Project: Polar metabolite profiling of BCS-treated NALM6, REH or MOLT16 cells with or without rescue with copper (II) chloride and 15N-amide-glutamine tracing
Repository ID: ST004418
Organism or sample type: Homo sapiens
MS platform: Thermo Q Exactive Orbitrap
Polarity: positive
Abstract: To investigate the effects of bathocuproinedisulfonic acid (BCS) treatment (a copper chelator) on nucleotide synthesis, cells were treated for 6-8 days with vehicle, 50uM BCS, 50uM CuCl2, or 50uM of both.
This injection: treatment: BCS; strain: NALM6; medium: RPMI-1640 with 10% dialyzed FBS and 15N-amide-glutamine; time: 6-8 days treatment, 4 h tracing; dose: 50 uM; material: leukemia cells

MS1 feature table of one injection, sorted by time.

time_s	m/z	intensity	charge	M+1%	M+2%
1173	140.972	4.3e5	-	-	-
1173	212.164	1.4e5	-	-	-
1173	164.930	5.9e4	-	-	-
1175	174.128	2.4e5	-	-	-
1175	415.999	1.0e5	-	-	-
1175	788.782	9.7e4	-	-	-
1175	735.802	8.5e4	-	-	-
1175	883.756	7.8e4	-	-	-
1175	746.795	7.2e4	-	-	-
1175	279.092	6.2e4	-	-	-
1176	88.022	1.1e5	-	-	-
1176	872.764	7.8e4	-	-	-
1176	757.781	7.6e4	-	-	-
1176	198.185	7.4e4	-	-	-
1176	119.090	7.0e4	-	-	-
1176	945.754	6.9e4	-	-	-
1176	651.822	5.9e4	-	-	-
1176	138.056	5.7e4	-	-	-
1176	666.760	5.5e4	-	-	-
1178	714.763	1.5e5	-	-	-
1178	838.758	1.4e5	-	-	-
1178	732.800	1.3e5	-	-	-
1178	922.747	1.1e5	-	-	-
1178	816.782	9.4e4	-	-	-
1178	138.091	8.3e4	-	-	-
1178	798.744	7.9e4	-	-	-
1178	861.774	7.7e4	-	-	-
1178	900.764	7.3e4	-	-	-
1178	799.775	6.7e4	-	-	-
1178	242.174	6.6e4	-	-	-
1178	673.800	6.1e4	-	-	-
1178	144.138	5.8e4	-	-	-
1178	891.744	5.6e4	-	-	-
1179	502.812	4.6e5	-	-	-
1179	568.782	4.1e5	-	-	-
1179	440.837	2.8e5	-	-	-
1179	224.912	2.1e5	-	-	-
1179	670.801	2.1e5	-	-	-
1179	630.781	1.8e5	-	-	-
1179	586.820	1.8e5	-	-	-
